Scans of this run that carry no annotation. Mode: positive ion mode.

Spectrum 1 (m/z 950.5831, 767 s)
[757.5557,5 756.5533,26 184.0733,100 125.0000,9 86.0970,16]

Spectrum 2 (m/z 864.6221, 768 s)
[807.5716,4 806.5683,18 184.0733,100 125.0000,9 86.0970,17]

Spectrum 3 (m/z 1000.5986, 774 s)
[807.5722,6 806.5688,30 184.0732,100 124.9999,10 86.0970,18]

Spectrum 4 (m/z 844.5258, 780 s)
[844.5228,97 786.4495,7 785.4519,46 382.8461,5 279.9584,5 228.8605,5 184.0732,81 162.9557,47 124.9998,6 120.0505,5 86.0970,100 83.0867,5 71.0737,22 69.9526,4 66.9265,4 63.9594,5 60.0816,4]

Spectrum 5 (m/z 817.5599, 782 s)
[806.5698,6 645.4866,5 185.0771,5 184.0734,100 146.9819,10 124.9998,11 86.0970,31 60.0815,4]

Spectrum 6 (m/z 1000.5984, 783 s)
[807.5721,7 806.5687,31 184.0732,100 124.9999,10 86.0970,17]

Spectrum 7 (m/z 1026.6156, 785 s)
[833.5881,6 832.5845,32 184.0733,100 125.0000,11 86.0970,17]

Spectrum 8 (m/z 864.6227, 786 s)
[807.5763,3 806.5695,19 184.0733,100 124.9999,8 86.0970,16 60.0816,4]

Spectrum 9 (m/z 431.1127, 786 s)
[238.0873,4 237.0829,68 195.0362,94 134.9787,11 116.9682,100]

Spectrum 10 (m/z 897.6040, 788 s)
[703.5745,14 184.0732,100 124.9999,7 86.0970,13]

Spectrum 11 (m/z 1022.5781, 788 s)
[829.5563,18 828.5536,100 827.5609,10 769.4795,13 646.4913,9 645.4866,32 185.0766,7 184.0734,72 146.9816,33 124.9999,8 92.0195,4 86.0970,30]

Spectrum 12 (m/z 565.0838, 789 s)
[371.0544,62 329.0074,10 310.9983,5 268.9502,7 195.0361,100 133.0858,7 118.9837,4 116.9682,56 92.0225,7 89.0602,20]

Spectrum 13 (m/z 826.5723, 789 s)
[826.5721,11 184.0733,100 124.9999,10 86.0970,18 60.0816,3]

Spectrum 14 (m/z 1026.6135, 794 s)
[833.5870,7 832.5840,30 184.0733,100 125.0000,11 86.0970,18]

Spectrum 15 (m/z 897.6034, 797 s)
[703.5744,15 184.0732,100 124.9999,8 86.0970,14]

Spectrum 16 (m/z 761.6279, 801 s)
[703.5750,11 184.0734,100 125.0001,7 86.0971,13]

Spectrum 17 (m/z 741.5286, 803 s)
[741.5328,27 682.4525,12 185.0767,4 184.0733,100 162.9555,11 125.0002,9 92.0225,5 86.0971,29 60.0815,4]

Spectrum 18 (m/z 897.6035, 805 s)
[703.5748,14 184.0733,100 124.9999,7 86.0970,13]

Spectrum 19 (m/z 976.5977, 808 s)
[783.5726,5 782.5689,27 184.0733,100 124.9999,9 86.0970,14]

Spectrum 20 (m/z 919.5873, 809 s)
[726.5543,21 725.5547,100 666.4830,32 543.4913,11 542.4909,64 184.0740,8 146.9816,23 86.0971,27]

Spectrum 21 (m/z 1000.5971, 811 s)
[807.5677,7 806.5679,32 184.0733,100 124.9998,8 86.0971,21]

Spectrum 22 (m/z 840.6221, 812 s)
[782.5690,15 184.0733,100 124.9999,8 86.0970,14]

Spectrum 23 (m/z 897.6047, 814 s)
[703.5731,15 184.0734,100 125.0001,8 92.0217,4 86.0970,13]

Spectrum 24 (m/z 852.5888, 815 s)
[852.5884,11 184.0734,100 125.0000,10 86.0970,18]

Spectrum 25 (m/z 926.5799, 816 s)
[733.5538,5 732.5530,26 184.0733,100 124.9999,8 86.0970,14]

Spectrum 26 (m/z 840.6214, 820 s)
[782.5692,16 184.0733,100 125.0000,8 86.0970,15 60.0816,3]

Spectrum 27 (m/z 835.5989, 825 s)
[835.6008,5 185.0770,7 184.0734,100 125.0000,11 86.0971,17 60.0816,4]

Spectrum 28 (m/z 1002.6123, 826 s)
[809.5885,6 808.5848,33 184.0733,100 125.0000,10 98.9845,3 86.0970,18]

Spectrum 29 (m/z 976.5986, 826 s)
[783.5725,5 782.5688,30 184.0733,100 125.0000,11 86.0970,17]

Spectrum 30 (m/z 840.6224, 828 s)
[783.5742,4 782.5694,16 184.0734,100 125.0000,8 86.0970,16 60.0816,3]

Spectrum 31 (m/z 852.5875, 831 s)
[852.5873,12 184.0733,100 125.0000,10 86.0970,17 60.0816,3]

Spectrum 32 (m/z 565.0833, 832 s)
[372.0572,4 371.0543,71 329.0076,8 310.9966,5 268.9496,6 196.0394,4 195.0361,100 184.8559,4 159.0150,4 134.9784,3 133.0858,3 116.9682,56 92.0196,4 89.0603,6]

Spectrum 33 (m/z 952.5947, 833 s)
[759.5737,5 758.5691,28 184.0733,100 124.9999,9 86.0970,16]

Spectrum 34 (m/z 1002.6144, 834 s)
[809.5881,5 808.5848,30 184.0733,100 125.0000,10 86.0970,17]

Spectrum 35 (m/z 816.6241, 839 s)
[759.5737,3 758.5700,15 184.0734,100 125.0000,8 86.0971,15 60.0816,3]

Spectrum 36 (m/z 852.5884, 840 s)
[852.5893,12 184.0733,100 125.0000,9 86.0970,17]

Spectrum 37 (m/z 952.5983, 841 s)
[759.5736,5 758.5692,28 184.0733,100 125.0000,8 86.0970,15]

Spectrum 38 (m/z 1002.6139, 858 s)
[809.5887,5 808.5848,29 184.0733,100 124.9999,10 86.0970,18]

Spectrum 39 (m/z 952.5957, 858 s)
[759.5727,5 758.5688,25 184.0732,100 124.9999,8 86.0970,14]

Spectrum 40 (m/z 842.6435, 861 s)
[784.5844,12 184.0733,100 125.0000,9 86.0970,16 60.0816,3]

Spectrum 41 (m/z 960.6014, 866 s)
[767.5767,5 766.5735,27 184.0733,100 124.9999,10 86.0970,16]

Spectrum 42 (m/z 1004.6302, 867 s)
[811.6035,5 810.6006,30 184.0733,100 125.0000,9 86.0970,16]

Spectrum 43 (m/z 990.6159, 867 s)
[797.5895,6 796.5847,31 184.0734,100 125.0000,10 86.0970,17]

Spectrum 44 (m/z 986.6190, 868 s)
[793.5923,5 792.5901,31 184.0733,100 125.0000,10 86.0970,18]

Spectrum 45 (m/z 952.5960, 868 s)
[759.5656,5 758.5691,28 184.0734,100 125.0000,9 86.0970,16]

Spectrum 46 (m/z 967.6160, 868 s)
[773.5879,17 772.5850,17 185.0768,8 184.0733,100 125.0000,10 86.0970,16]

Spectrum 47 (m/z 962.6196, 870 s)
[769.5933,5 768.5900,29 184.0733,100 125.0000,10 86.0970,16]

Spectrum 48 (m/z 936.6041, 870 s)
[743.5779,5 742.5742,27 184.0733,100 125.0000,8 86.0970,16]

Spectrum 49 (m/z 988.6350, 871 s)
[795.6093,5 794.6056,27 184.0733,100 125.0000,10 86.0970,16]

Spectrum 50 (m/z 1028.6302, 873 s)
[835.6031,6 834.6009,34 184.0733,100 125.0000,10 86.0970,18]

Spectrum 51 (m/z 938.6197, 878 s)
[745.5916,5 744.5898,26 184.0733,100 125.0000,9 86.0970,15]

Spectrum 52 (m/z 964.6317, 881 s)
[770.6042,31 769.5887,5 184.0734,100 125.0000,7 86.0970,15]

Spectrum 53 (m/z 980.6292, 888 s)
[787.6034,5 786.6002,27 184.0733,100 125.0000,9 86.0970,15]

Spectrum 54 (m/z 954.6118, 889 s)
[761.5837,4 760.5843,29 184.0733,100 125.0000,8 92.0216,4 86.0970,16]

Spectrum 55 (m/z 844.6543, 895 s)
[786.6009,15 184.0733,100 124.9999,8 86.0970,16]

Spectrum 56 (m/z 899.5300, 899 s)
[238.0861,3 237.0828,87 195.0361,100 184.0733,12 152.9888,3 134.9785,9 116.9682,92]

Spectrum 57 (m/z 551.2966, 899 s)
[497.9294,19 495.2628,100 485.1185,18 439.2015,37 383.1411,83 327.0778,89 323.0067,18 215.7646,18 203.1428,27 138.0030,16 133.0645,99 107.0858,16 81.0708,17 57.0707,35]

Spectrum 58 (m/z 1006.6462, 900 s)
[813.6189,5 812.6160,30 184.0733,100 125.0000,10 86.0970,17]

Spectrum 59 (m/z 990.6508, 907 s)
[797.6246,6 796.6210,28 184.0733,100 124.9999,10 86.0970,17]

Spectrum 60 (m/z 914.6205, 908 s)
[721.5915,4 720.5898,26 184.0733,100 125.0000,6 86.0970,15]

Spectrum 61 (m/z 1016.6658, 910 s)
[823.6382,8 822.6361,34 184.0732,100 124.9999,11 86.0970,17]

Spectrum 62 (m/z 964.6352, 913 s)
[771.6093,6 770.6052,28 184.0733,100 124.9999,10 86.0970,16]

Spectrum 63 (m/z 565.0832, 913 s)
[372.0568,4 371.0544,60 353.0435,3 329.0072,9 310.9966,5 268.9503,7 195.0362,100 159.0152,4 134.9786,3 133.0859,3 118.9839,5 116.9683,59 92.0228,4 89.0601,7 71.0862,3]

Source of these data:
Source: Homo sapiens
MS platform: Q-Exactive MS
Study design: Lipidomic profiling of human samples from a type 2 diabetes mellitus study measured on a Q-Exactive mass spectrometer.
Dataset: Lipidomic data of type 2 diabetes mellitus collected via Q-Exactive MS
